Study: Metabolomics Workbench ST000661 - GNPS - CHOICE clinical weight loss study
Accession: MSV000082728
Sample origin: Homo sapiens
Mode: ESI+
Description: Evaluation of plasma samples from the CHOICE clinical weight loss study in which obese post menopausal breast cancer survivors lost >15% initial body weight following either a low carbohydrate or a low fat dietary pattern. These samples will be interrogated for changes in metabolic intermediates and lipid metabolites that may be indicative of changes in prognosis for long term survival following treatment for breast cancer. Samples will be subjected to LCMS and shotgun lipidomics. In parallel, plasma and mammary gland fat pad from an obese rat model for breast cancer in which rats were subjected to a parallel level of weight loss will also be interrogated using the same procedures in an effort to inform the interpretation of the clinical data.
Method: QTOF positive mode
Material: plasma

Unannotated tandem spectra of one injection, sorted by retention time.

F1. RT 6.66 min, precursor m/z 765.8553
125.000 1
184.073 24
185.077 9
186.077 11
187.081 5
188.080 2
328.300 1
341.286 1
579.528 12
580.533 100
624.508 3
762.571 2

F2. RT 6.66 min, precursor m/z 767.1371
125.003 6
184.075 35
186.075 3
341.315 6
580.547 5
581.531 8
583.533 18
625.513 100
626.524 34

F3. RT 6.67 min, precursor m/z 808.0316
125.000 11
166.062 2
184.073 100
185.070 2
466.299 4
761.587 2
794.610 30
808.036 3

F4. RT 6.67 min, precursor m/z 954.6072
184.073 18
185.076 1
760.582 100
836.594 1
954.612 18

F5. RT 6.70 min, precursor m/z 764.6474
184.073 15
185.076 8
186.078 7
187.080 2
253.252 1
327.289 2
340.284 1
577.704 1
579.534 100
623.501 3

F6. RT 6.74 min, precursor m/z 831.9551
184.074 100
185.074 10
185.082 8
186.077 6
648.562 16
772.555 8
772.575 12
786.591 10
810.602 36
810.631 4
811.602 35
813.637 4
828.619 5
828.992 5

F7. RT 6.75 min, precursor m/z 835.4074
125.001 4
184.074 100
185.077 13
832.955 6

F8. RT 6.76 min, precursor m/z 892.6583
184.074 13
526.332 3
831.935 2
832.565 3
833.570 3
834.599 100
840.526 1
892.648 8

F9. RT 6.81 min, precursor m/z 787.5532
86.098 3
125.000 9
166.063 2
184.074 100
184.855 3
185.076 38
524.367 2
525.372 3
604.535 2
785.106 15

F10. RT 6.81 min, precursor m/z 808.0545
124.999 14
166.063 4
184.073 88
184.853 3
185.075 42
186.068 3
503.319 3
507.363 3
525.376 7
604.552 5
786.598 9
787.602 100
788.604 10
788.638 2

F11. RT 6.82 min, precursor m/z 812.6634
86.099 2
125.001 5
184.074 100
185.076 40
186.078 17
810.027 11

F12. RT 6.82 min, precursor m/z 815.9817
86.100 4
125.000 8
166.064 3
184.074 100
185.077 45
186.079 31
187.081 8
188.084 4
526.389 3
630.542 3
759.560 6
759.589 5
810.598 4
812.606 47

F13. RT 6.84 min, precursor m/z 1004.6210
184.074 10
810.598 100
1004.633 17

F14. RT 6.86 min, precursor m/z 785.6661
125.001 2
184.074 100
185.078 11
783.075 2
783.100 2

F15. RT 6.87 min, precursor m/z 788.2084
86.099 2
125.001 5
184.074 100
185.076 16
785.106 3
786.597 1

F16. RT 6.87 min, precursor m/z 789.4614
125.000 3
184.074 100
185.076 35
186.078 26
187.080 3
787.104 5

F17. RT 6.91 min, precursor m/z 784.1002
86.099 2
124.999 3
184.073 100
185.077 7
628.522 3
765.620 1
774.593 4
781.136 2
781.176 2
782.177 3

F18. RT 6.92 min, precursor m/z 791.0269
86.098 4
124.996 9
127.003 5
164.008 4
184.073 100
185.076 45
186.078 43
187.081 10
605.558 36
627.528 7
649.519 21
731.474 4
747.500 7
788.126 6

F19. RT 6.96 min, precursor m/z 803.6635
184.074 27
185.077 2
419.295 1
437.316 2
603.525 1
604.534 1
744.585 2
745.591 17
785.643 2
801.102 1
801.148 1
803.658 100

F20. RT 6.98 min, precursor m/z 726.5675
135.116 2
279.269 4
335.261 15
337.272 37
363.290 100
363.329 3
364.261 38
388.261 4
390.273 24
392.290 15
486.291 10
486.304 2
585.529 61
708.533 7

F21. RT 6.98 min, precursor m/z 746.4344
86.099 2
125.001 3
184.074 100
185.075 2
603.534 11
604.537 9
605.537 39
744.244 3

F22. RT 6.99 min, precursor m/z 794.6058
184.073 20
367.318 1
653.548 46
792.091 1
794.600 100

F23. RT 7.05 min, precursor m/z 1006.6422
184.073 10
812.614 100
1006.641 27

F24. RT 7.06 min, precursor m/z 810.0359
125.009 6
184.073 100
185.073 2
800.594 10

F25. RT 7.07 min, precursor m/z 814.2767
86.098 3
125.000 6
184.074 100
185.076 20
811.034 4
811.599 2
812.039 2
812.574 2
812.615 5

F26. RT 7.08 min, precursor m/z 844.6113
86.100 1
184.073 11
506.363 1
639.577 1
661.554 2
784.573 1
785.540 10
786.601 17
844.617 100

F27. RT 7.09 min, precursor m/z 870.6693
184.073 13
812.615 100

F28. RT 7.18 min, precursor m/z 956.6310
184.073 11
762.598 100
956.625 30

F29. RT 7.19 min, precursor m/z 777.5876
184.075 3
294.318 3
307.299 4
308.306 3
385.273 87
386.278 100
392.293 45
393.295 37
508.280 3
509.283 6
635.537 4
636.541 42
759.553 8
775.110 3

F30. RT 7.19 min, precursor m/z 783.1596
184.075 100
386.264 21
393.281 27
598.549 26
599.548 55
723.539 31
723.577 48
781.598 35
781.621 8

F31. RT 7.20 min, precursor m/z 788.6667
86.099 3
125.001 6
184.074 100
185.076 2
524.370 3
786.116 15

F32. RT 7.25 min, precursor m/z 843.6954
184.072 35
185.077 2
186.078 1
785.597 2
785.648 100
791.929 2
843.686 30

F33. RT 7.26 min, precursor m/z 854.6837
184.072 20
796.618 100
854.677 25

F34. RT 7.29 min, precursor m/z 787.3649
86.098 2
125.001 5
184.074 100
185.076 20
186.078 4
768.648 3
769.654 2
785.135 2
785.189 2

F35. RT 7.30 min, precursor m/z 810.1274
184.072 100
616.166 19
625.570 14
626.509 6
626.549 4
626.575 33
627.533 6
750.567 31
750.593 14
751.528 7
752.522 2
753.535 16
785.651 7
807.639 15

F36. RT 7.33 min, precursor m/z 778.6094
184.075 4
294.316 3
307.300 3
361.274 37
387.290 100
389.302 3
392.293 39
418.308 26
466.334 2
484.288 2
510.298 6
579.528 2
637.553 43
760.560 6

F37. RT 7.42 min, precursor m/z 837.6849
146.982 1
184.073 33
632.566 2
653.543 1
654.547 9
654.639 1
778.544 18
819.671 2
834.960 1
835.028 1
837.678 100

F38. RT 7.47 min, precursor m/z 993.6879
184.073 20
185.075 1
781.665 3
798.632 2
799.664 100
933.618 3
933.661 1
993.693 32

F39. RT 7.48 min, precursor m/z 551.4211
133.103 5
249.165 13
319.236 11
551.426 100

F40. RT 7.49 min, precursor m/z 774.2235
86.098 3
125.001 5
166.066 2
184.073 100
185.075 3
755.636 3
771.202 6

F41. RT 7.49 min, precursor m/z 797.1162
184.072 56
603.019 100
613.576 64
736.560 25
737.565 83

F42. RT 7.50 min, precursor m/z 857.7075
184.073 36
673.508 1
674.510 2
781.649 2
792.544 2
797.521 3
797.654 3
798.526 3
798.558 1
798.628 1
799.667 100
857.707 40

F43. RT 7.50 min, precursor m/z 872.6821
184.074 49
689.574 5
723.536 2
813.577 14
814.630 100
814.696 5
814.768 2
869.851 2
869.913 5

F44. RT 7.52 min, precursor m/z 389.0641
116.969 32
134.980 5
152.989 2
195.036 100
371.055 17
389.066 7

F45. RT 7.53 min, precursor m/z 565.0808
116.970 2
195.036 22
252.951 3
268.950 6
295.001 2
310.998 5
329.009 16
353.047 4
371.055 100
565.086 8

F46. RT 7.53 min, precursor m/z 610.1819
73.049 2
147.066 3
221.084 10
266.999 9
281.050 14
326.969 2
355.070 57
371.100 2
400.986 7
415.039 4
489.058 3
577.126 2
593.153 2
610.183 100

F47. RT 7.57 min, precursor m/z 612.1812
221.082 7
223.084 3
266.999 3
268.988 5
281.050 5
283.052 8
355.068 15
356.068 10
357.069 29
576.494 4
576.526 6
577.526 4
579.125 3
612.180 100

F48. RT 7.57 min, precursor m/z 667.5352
307.118 5
327.080 8
339.294 9
383.135 23
383.154 6
439.202 64
495.261 100
551.322 47
554.344 11
555.346 6
607.383 11
607.403 9
610.397 12
611.406 7

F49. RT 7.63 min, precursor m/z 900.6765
86.103 1
184.073 15
198.088 1
237.083 2
543.285 1
602.351 2
829.705 2
840.638 1
842.642 1
900.680 100

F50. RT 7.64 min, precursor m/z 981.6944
184.073 15
787.665 100
981.694 18

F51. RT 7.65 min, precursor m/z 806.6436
125.001 8
184.074 74
387.277 4
389.298 3
418.299 2
586.581 6
604.603 4
665.583 2
766.535 5
777.105 14
787.660 7
804.016 2
804.071 3
806.642 100

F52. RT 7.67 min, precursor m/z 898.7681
86.100 5
184.073 12
198.089 3
550.329 1
827.699 4
838.622 2
839.597 2
840.639 2
868.628 1
895.813 1
895.930 2
898.767 100

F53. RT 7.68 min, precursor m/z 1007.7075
184.073 15
813.680 100
1007.707 21

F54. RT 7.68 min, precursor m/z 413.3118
118.918 4
146.873 5
162.948 15
232.983 13
292.998 31
293.037 7
395.339 4
404.304 22
413.313 100

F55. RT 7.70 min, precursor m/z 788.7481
86.098 2
125.000 4
184.074 100
185.076 26
770.660 9
786.165 7

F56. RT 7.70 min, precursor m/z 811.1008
184.073 54
185.076 13
186.073 8
626.560 5
627.555 2
627.567 2
627.589 54
627.627 5
750.563 31
751.574 100
752.600 8

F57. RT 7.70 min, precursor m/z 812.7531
184.073 100
185.076 7
627.529 7
627.567 4
628.589 4
629.584 9
752.568 4
753.531 3
753.581 21
753.633 4
795.681 4
809.648 4
810.081 6

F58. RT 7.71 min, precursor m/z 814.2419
86.097 2
125.000 6
184.073 100
185.074 2
795.676 5
796.679 2
811.065 1
811.097 2
811.147 2

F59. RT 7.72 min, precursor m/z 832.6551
184.074 12
185.078 1
186.078 2
386.275 2
612.604 7
630.610 8
649.508 3
670.623 2
773.506 2
773.528 1
774.613 2
792.542 1
803.137 3
832.654 100

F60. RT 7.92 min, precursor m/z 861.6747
184.074 13
652.602 9
678.625 9
764.583 5
776.612 7
802.605 11
802.637 4
802.674 7
803.684 47
823.664 26
831.647 12
831.671 5
835.658 8
861.666 100
